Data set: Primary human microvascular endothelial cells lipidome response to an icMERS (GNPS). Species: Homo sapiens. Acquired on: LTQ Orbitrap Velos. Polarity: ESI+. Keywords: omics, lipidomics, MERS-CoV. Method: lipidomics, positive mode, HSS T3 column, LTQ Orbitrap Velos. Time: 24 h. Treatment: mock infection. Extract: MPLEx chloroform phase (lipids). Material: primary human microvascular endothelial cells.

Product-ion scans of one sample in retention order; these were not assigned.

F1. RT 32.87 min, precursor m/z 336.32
319.3233	100
318.3531	6
301.3176	35
280.2995	3
240.2905	5
238.2863	3
224.2420	3
210.2600	2
198.1921	4
156.1469	2

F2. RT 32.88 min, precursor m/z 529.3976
473.2802	62
455.2695	3
417.2177	100
361.1553	13
267.1141	7
211.0517	3

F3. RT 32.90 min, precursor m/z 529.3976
512.4521	8
511.4650	14
474.0809	3
473.3101	100
455.3968	2
417.2814	8
292.3065	4

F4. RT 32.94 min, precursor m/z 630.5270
615.6016	3
613.4884	3
612.5432	4
519.3884	19
518.4225	100
517.4860	3
477.4232	3
476.4271	12
475.3842	8
364.2288	2
363.2123	3
342.3314	2
341.2780	3
270.2885	3

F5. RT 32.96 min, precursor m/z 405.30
388.1711	7
387.3221	100
363.4318	7
349.2788	13
347.4227	11
307.3029	13
293.2740	7
289.1976	18
279.2969	11
275.2025	13
265.1426	15
261.1004	21
247.1009	27
151.2002	6
149.0463	18
141.0542	17
113.1082	9
99.1280	17

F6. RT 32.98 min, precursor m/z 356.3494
339.3618	28
338.3740	100
310.2589	3
295.3303	4
283.3055	2
282.2921	5
268.1824	2

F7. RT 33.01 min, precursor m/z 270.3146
253.2859	14
252.2703	69
238.1565	5
212.1559	5
210.2370	5
199.2104	5
193.1917	7
192.2424	17
159.0327	6
150.1697	9
137.1649	9
124.1553	8
109.1402	9
99.1282	100
97.1025	5
86.1003	7
71.9301	8
56.9504	95

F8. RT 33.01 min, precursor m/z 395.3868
395.3852	35
377.3761	19
193.1947	14
191.1790	29
177.1631	17
165.1635	37
163.1478	15
151.1478	95
149.1322	32
137.1322	57
135.1166	16
127.1114	25
125.1322	26
123.1165	93
111.1164	74
109.1008	100
97.1007	67
95.0850	50

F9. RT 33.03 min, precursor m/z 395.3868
377.4264	100
359.4262	25
339.3123	6
335.4175	12
293.2893	6
253.2769	6
233.2701	9
225.2654	5
193.1913	9
191.2197	11
179.1955	7
165.1802	14
151.1389	24
137.1286	11
125.1617	7
123.1192	12
111.1078	11
97.0885	6

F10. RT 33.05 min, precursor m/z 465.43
447.4187	100
429.4077	17
205.1949	5
191.1791	7
177.1634	5
165.1634	7
163.1479	7
151.1478	23
149.1320	5
139.1115	4
137.1323	11
125.1321	5
123.1166	20
111.1165	12
111.0800	7
109.1008	28
97.1007	10
95.0850	12

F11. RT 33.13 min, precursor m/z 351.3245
351.3233	79
333.3145	62
249.2207	22
221.1898	23
207.1741	30
183.1376	75
179.1790	34
165.1635	32
165.1271	29
151.1479	47
141.0907	29
137.1323	100
123.1166	85
113.0593	32
111.1166	33
109.1008	83
97.1007	36
95.0851	58

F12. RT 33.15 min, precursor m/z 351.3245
333.2997	100
315.2997	13
281.2169	9
267.1724	14
253.1619	11
249.2437	8
239.1631	10
225.1518	8
221.1879	7
207.1617	13
197.1202	6
193.1471	6
183.1321	8
179.1467	7
165.0938	8
151.0984	6
137.0897	6
123.1431	7

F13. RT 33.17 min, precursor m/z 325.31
325.3058	100
307.2987	40
289.2886	8
283.3190	3
282.3149	5
163.1479	4
149.1322	6
139.1114	3
137.1321	3
135.1167	8
123.1167	7
121.1008	6
111.1165	5
111.0800	3
109.1009	10
107.0853	4
97.1007	9
95.0851	11

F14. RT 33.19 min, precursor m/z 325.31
308.3604	7
307.3421	100
293.3663	7
289.3121	40
283.2985	7
280.2790	4
269.3128	7
267.3195	6
265.2505	4
257.2712	13
205.2044	4
177.1404	5
149.1377	5
137.1810	9
125.1368	4
123.1073	9
121.0974	6
97.1325	5

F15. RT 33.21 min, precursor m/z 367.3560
339.2306	18
322.3095	35
311.1643	22
165.1640	20
163.1476	20
151.1479	28
149.1323	27
137.1322	50
135.1165	26
123.1165	100
121.1008	38
111.1165	43
111.0799	19
109.1008	96
107.0851	23
99.0800	17
97.1006	63
95.0851	90

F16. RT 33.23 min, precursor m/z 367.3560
349.4072	100
339.3287	5
325.3499	3
321.2971	2
311.2386	11
307.3715	4
283.2922	5
265.2475	3
227.2758	2
209.1910	2
207.2228	3
191.1909	5
165.1745	4
163.1371	3
151.1475	4
139.1490	3
137.1501	10
111.1070	4

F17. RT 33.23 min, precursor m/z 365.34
365.3394	100
347.3303	18
323.3304	8
307.2988	7
179.1428	6
165.1637	10
155.1066	14
151.1480	13
137.1322	14
137.0958	8
135.1168	6
123.1165	20
123.0803	6
113.0593	13
111.1164	10
109.1009	23
97.1006	10
95.0851	13

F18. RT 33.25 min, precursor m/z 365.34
347.2938	100
329.3064	20
319.3276	12
309.2143	19
307.3228	12
295.2354	10
291.3210	11
281.2761	12
267.2733	7
253.2107	8
239.2581	10
197.2324	7
179.1259	10
165.2042	7
151.1248	8
137.0881	8
123.1241	8
109.0434	7

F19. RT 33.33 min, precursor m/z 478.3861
461.3765	100
460.4291	63
443.3700	3
442.5359	4
433.4248	3
432.4207	2
423.2910	5
422.3615	4
418.3448	2
391.3125	9
191.1798	2
137.1801	3
109.1225	3

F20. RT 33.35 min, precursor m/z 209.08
191.0060	96
166.9961	54
153.0992	2
151.1559	4
149.0241	100
139.1108	5

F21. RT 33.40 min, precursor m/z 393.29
376.2990	76
375.3572	100
351.4205	12
337.3013	10
335.3493	65
281.1789	44
280.1827	31
279.2815	11
263.2729	6
168.1226	8
167.1201	7
165.1803	8
151.0703	32
150.0152	33
149.0293	40
123.1358	10
113.1335	17
109.0756	12

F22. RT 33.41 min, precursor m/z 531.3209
531.3157	3
512.4186	3
475.2592	32
419.1970	100
363.1640	28
307.1089	6
307.0722	3
292.2014	10
269.0929	3
213.0308	5

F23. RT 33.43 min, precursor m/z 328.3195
328.3201	100
311.2934	2
310.3097	3
298.3096	74
285.2972	3
284.3309	3
280.2993	5
270.3148	3
97.1006	2

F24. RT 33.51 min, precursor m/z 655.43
638.9172	4
638.1843	100
599.4728	11
597.5731	4
595.6386	3
592.3976	2
581.6531	4
567.4070	3
543.5375	3
529.4713	5
525.4589	5
523.5041	3
328.3661	3
309.2209	2
281.3524	3
255.2482	2

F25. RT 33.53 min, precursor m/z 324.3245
307.3105	100
306.3005	39
289.3069	72
282.3347	46
279.1781	68
254.2883	12
226.2662	9
198.1339	10
193.2151	7
163.1992	6
149.1784	7
139.1647	6
137.1753	5
125.0991	6
123.1116	8
111.1331	11
95.1234	7
81.1058	10

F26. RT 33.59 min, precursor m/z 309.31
291.2791	100
277.2541	12
273.2552	8
263.3043	9
253.2926	10
251.2449	12
235.2150	7
225.2706	9
221.2725	7
207.2369	11
193.1996	13
137.1102	18
123.0978	27
111.1455	18
109.0857	28
97.0975	27
95.0933	19
85.0570	8

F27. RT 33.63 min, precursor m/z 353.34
353.3372	100
335.3306	14
317.3196	11
191.1789	14
167.1426	7
163.1476	7
151.1477	18
149.1321	30
137.1324	11
135.1165	8
125.1320	8
125.0957	15
123.1165	23
121.1008	9
111.1164	23
109.1007	38
97.1006	17
95.0850	16

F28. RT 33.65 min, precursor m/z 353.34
335.3567	100
317.3412	51
277.2884	5
233.1666	7
205.2321	7
191.1577	29
177.1839	8
167.1049	12
165.1978	6
163.1484	7
151.1495	9
149.1644	20
139.1360	8
137.1380	7
125.1160	11
111.1289	13
97.1259	11
85.0051	4

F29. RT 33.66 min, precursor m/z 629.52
629.5210	100
614.4974	2
557.4749	1
556.4671	1
555.4605	1
543.4601	9
517.3959	43
500.4053	1
487.3980	3
475.3983	8
461.3336	3
431.3355	22
363.2732	2
341.3043	1

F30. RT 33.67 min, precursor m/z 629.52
612.5190	4
611.5090	2
573.5119	2
543.4484	15
518.3854	14
517.4180	100
487.4087	7
476.4386	4
475.4218	5
461.3421	5
431.3563	20
364.2905	4
342.3389	3
341.3288	8

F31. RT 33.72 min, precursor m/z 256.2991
239.2938	100
238.2269	44
229.0737	4
221.2140	95
212.2098	3
211.1837	5
203.1666	37
201.2106	17
199.2564	4
196.1785	15
195.1427	6
187.2003	3
183.1762	7
177.0406	3
169.1258	5
165.1854	3
144.1755	3
125.1305	3

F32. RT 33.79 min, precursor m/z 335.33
335.3337	100
317.3201	7
191.1789	8
167.1428	12
163.1477	5
151.1476	7
149.1320	11
139.1111	6
137.1321	10
125.0958	10
123.1165	23
121.1007	10
111.1164	10
109.1008	19
107.0850	7
97.1007	9
97.0641	7
95.0849	12

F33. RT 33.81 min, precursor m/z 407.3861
365.3772	13
349.3462	9
165.1635	13
163.1474	9
151.1478	29
149.1324	13
137.1322	38
137.0960	9
136.9723	11
135.1167	13
123.1165	100
121.1008	18
111.1165	23
109.1008	78
107.0852	9
99.0800	13
97.1007	26
95.0851	50

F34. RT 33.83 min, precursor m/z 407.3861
407.3871	22
389.3496	100
371.3580	13
365.3374	5
351.2935	6
349.3816	17
347.3300	5
295.0991	22
277.1096	5
205.2028	5
191.1996	5
179.0471	4
165.1716	9
151.1876	11
137.1404	8
123.0839	19
109.0973	11
95.1030	5

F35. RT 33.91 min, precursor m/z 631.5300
545.4905	8
544.5181	10
519.3943	71
518.4495	100
517.5490	20
489.5129	4
488.4306	5
477.4482	4
476.4118	9
475.3879	5
462.3536	4
433.3556	7
432.3330	14
431.3424	5
365.2769	2
364.2748	3

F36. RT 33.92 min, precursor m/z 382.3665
382.3684	40
364.3518	5
354.3725	100
340.3558	2
336.3614	3
323.3303	25
322.3458	9
282.3149	7
123.1166	2
116.0703	3
109.1008	3
95.0850	3

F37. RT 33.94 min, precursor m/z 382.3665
365.3117	3
364.3548	29
354.3886	100
340.3697	3
324.3116	4
323.3610	3
284.3430	2

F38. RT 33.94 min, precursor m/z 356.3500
339.3247	13
338.3414	100
328.3568	9
326.3420	11
314.3412	44
310.3465	39
300.3239	5
296.3306	13
295.2996	6
286.0086	5
284.3300	8
282.3145	4
270.3158	8
240.2686	9
212.2368	32
184.2056	33
156.1743	7
97.1008	6

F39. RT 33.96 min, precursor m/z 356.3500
339.3199	36
338.3699	100
328.3746	9
314.3842	18
299.8644	5
296.3475	14
268.2834	4
184.2109	6

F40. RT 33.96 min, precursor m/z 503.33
447.2643	10
441.2909	16
403.2388	11
391.2023	49
385.2280	18
348.3608	5
347.1762	100
335.1397	6
329.1658	12
291.1136	53
241.0977	3
235.0513	10
233.1531	3
185.0362	3
151.1114	6
147.1167	4
123.1166	3
109.1005	3

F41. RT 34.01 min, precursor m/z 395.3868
395.3871	51
377.3768	23
335.3295	14
191.1792	32
177.1633	14
165.1636	34
163.1478	17
151.1478	68
149.1323	34
137.1323	50
135.1166	14
127.1115	14
125.1322	23
123.1166	85
111.1165	70
109.1009	100
97.1007	59
95.0851	46

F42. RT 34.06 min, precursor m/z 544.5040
527.3936	6
526.4687	8
501.4365	7
489.4101	12
488.3356	9
457.5286	2
439.4453	2
433.3883	12
432.3999	100
431.4223	7
406.4288	4
405.3878	43
293.3315	4
140.0998	6

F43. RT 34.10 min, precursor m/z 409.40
392.4728	5
391.3788	100
373.3911	18
353.2921	30
349.3464	7
335.3980	5
267.1677	5
247.2587	4
207.2209	5
191.1719	4
179.2230	6
165.1844	9
151.1616	13
137.1057	10
123.0979	24
111.0952	6
109.1031	10
97.1078	4

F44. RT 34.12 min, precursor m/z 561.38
552.9971	3
544.3281	15
543.4288	100
542.5383	7
525.4310	6
516.4240	3
515.4041	5
505.3474	4
503.5019	8
502.5991	3
501.5365	8
485.5657	3
475.2767	50
473.4389	3
459.3829	3
449.4208	3
419.4379	4
361.3062	4

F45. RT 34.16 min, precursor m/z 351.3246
351.3223	72
333.3143	64
249.2210	23
207.1739	28
183.1376	77
179.1790	30
179.1428	28
165.1636	28
165.1270	34
151.1478	47
141.0907	33
137.1322	100
123.1165	78
113.0593	30
111.1165	30
109.1008	82
97.1007	34
95.0850	61

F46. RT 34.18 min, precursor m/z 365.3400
365.3399	100
347.3295	36
179.1428	28
165.1636	33
155.1065	44
151.1478	59
151.1113	26
141.0907	26
137.1323	67
137.0958	38
127.0751	29
123.1165	83
123.0801	29
113.0593	84
111.1164	33
109.1008	87
97.1007	31
95.0850	48

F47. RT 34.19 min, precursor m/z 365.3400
347.3606	100
329.3559	10
319.3639	24
309.2513	16
295.2762	15
291.2563	9
281.2378	26
267.2469	17
253.2403	16
239.2279	22
225.1819	17
211.1616	14
197.1777	13
183.1378	11
179.1779	9
169.0967	10
137.1828	11
123.0918	9

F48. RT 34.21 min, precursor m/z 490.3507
473.3158	100
472.5639	36
455.3912	11
454.7562	5
434.3116	6
433.3257	3
432.4565	5
329.1749	11
151.1364	8
123.0988	3

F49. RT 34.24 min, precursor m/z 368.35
368.3542	100
353.2096	3
350.3410	51
340.3566	6
326.3411	9
323.3312	3
322.3452	4
311.2931	2
310.3099	7
298.3099	28
282.3149	12
270.3149	5
123.1166	3
112.0754	10
109.1009	3
98.0597	2
97.1008	3
95.0850	3

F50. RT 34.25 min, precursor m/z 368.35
351.4100	2
350.3882	100
340.3485	18
326.3755	3
310.3461	5
298.3734	12

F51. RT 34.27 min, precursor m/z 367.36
350.3742	6
349.3518	100
331.3271	25
311.2077	7
309.3754	11
291.3051	7
205.1863	5
191.1648	9
181.2228	5
165.2160	5
151.1612	5
149.1489	6
137.1767	9
125.1622	5
123.0690	11
111.0797	8
109.1423	6
95.0900	6

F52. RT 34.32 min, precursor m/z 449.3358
432.3401	4
431.4289	100
403.4158	6
393.3760	6
389.3761	9
375.4314	5
373.3997	3
347.3522	5
309.1796	3
307.3304	4
289.2433	3
221.1656	3
191.2214	3
151.1189	5
137.0816	3
125.1297	3
123.0745	11
109.0863	6

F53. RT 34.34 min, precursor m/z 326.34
309.3439	19
308.3328	100
291.3002	5
290.3105	39
285.2904	4
284.3135	42
282.2841	17
268.3260	5
267.2727	25
266.3237	8
258.2699	4
257.3231	5
251.0617	9
228.0310	8
224.1175	4
182.2177	5
137.1830	5
123.1405	8

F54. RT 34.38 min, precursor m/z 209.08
191.0959	100
181.1201	2
167.0046	50
163.1915	5
151.1712	4
149.0248	88
139.1842	10

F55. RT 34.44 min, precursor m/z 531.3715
514.5104	4
513.4193	56
495.7060	2
489.3279	4
486.4244	3
475.2725	100
473.4702	3
457.3512	4
419.1373	7

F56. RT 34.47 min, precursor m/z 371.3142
356.1493	7
355.3188	12
354.3917	24
353.4256	3
337.3831	3
326.3811	2
317.1930	5
260.1709	100
259.1761	61
242.1616	31
241.1459	21
229.2387	4
148.0211	13
147.0625	34
130.0506	15
129.0856	41
112.0452	4
111.0381	10

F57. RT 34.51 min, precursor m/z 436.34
419.2963	7
418.4271	27
409.3767	2
400.9555	3
391.2715	100
390.4020	5
378.3124	2
338.4160	4
154.1822	3

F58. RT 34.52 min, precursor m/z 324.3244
324.3255	100
307.2987	13
289.2885	3
282.3152	1
163.1478	1
149.1321	2
137.1323	1
135.1166	3
123.1165	2
121.1008	2
111.1165	2
111.0801	1
109.1008	3
107.0851	1
101.0593	1
97.1007	3
97.0643	1
95.0850	4

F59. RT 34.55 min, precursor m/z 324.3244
308.3631	13
307.3149	100
289.2981	58
283.2888	7
269.2098	5
181.2062	5
163.1413	7
149.1228	9
137.1337	11
135.1662	13
125.0139	5
123.0995	13
111.1065	6
109.1335	8
97.1090	6
95.0998	9
81.1161	7
69.0422	9

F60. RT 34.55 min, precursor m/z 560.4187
486.3215	18
485.1661	12
473.3134	44
459.2708	18
417.2553	100
404.2121	12
374.6882	11
364.1756	16
363.1645	15
361.1920	57
326.1350	11
250.1764	17
219.1302	11
164.1486	10
146.1928	10
109.0652	10
93.9194	13

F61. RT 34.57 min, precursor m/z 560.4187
543.5196	55
542.5327	100
541.5292	21
525.4033	16
515.4654	21
514.6735	15
504.4100	50
503.4806	16
502.5103	15
501.6100	8
500.6008	8
486.5347	8
476.3755	16
475.3982	11
473.3450	95
442.2924	14
441.3383	14
417.3671	11

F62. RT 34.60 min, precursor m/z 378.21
363.3309	98
360.3243	92
322.1241	70
273.3098	48
158.0468	63
146.0764	50
123.1163	100
110.1346	51
109.1012	98
99.9795	48
97.1004	59
95.0854	54

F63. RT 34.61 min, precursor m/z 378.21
363.3278	7
361.3976	38
360.3854	100
342.4161	9
322.3772	15
320.3464	9
294.3093	8
268.3112	8
266.2839	7
252.2992	9
248.2980	8
142.0668	6
125.1081	12
115.0756	8
109.1467	13
101.1373	7
99.1346	12
97.1282	11

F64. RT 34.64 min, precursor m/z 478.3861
461.3580	100
460.4733	79
459.4904	4
442.4318	5
433.5071	3
423.3539	10
422.3376	4
418.4790	4
391.3126	5
367.4025	2
366.2740	2
301.2831	4
300.3151	75
179.1912	4
152.1656	4
151.1886	4
123.1469	2
109.0645	3

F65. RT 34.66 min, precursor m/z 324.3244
307.3249	100
306.2571	23
289.3335	63
282.3254	46
279.1723	40
268.2474	12
226.2750	11
212.2680	7
198.1555	5
162.9823	6
156.1992	6
149.1584	8
139.1611	6
137.1615	7
135.1328	15
123.1489	9
111.1104	8
97.1073	10

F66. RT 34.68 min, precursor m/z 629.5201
629.5215	100
614.4979	2
557.4764	1
556.4691	1
543.4602	9
517.3962	44
500.4053	1
487.3987	3
475.3986	7
461.3338	3
431.3357	23
364.2809	1
363.2735	2

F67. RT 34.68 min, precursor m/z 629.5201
599.5880	2
543.5045	15
518.0886	4
517.4040	100
487.4196	7
475.4375	3
461.3773	5
431.3445	21
364.2989	3

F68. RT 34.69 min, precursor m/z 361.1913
361.1919	100
305.1294	84
249.0670	22

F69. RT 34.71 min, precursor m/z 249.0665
231.1870	100
221.1230	7
203.2102	22
193.2090	23
179.2188	32
176.1455	6
175.1595	16
173.2153	7
165.1548	21
161.1401	4
149.1122	11
137.1429	21
135.1721	12
133.1375	7
127.1436	6
123.1486	30
99.0626	11
68.9800	5

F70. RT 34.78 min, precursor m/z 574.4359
565.7227	22
557.3991	59
556.4396	100
555.4982	36
539.5182	29
530.3967	11
529.2032	73
518.4578	34
517.3880	36
516.4568	34
515.4786	26
500.4049	13
475.4609	11
473.4088	46
462.4753	20
461.2691	17
292.1475	11
255.1736	11

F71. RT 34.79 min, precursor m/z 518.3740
473.3166	50
432.3384	9
431.3365	2
417.2546	100
361.1920	66

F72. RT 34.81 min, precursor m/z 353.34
335.3300	44
317.3197	23
191.1790	32
167.1428	22
165.1633	17
151.1479	39
149.1321	65
137.1322	38
135.1167	18
125.1322	27
125.0958	36
123.1166	64
121.1008	19
111.1165	50
109.1008	100
107.0852	17
97.1007	48
95.0850	38

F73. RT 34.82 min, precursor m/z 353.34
335.3488	100
317.3685	40
297.1507	6
233.2532	6
193.1815	5
191.1836	20
177.1970	6
167.1364	13
165.2067	7
151.1523	9
149.1003	15
137.1021	7
125.1653	10
123.0885	14
111.1155	10
109.0932	13
97.1199	7
85.1072	5

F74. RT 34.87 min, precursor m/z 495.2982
478.4765	13
477.5208	100
476.5824	6
453.2611	6
449.5323	3
448.5340	3
439.2619	23
437.3529	9
435.5011	9
431.4733	3
421.4219	3
397.2639	2
393.4846	3
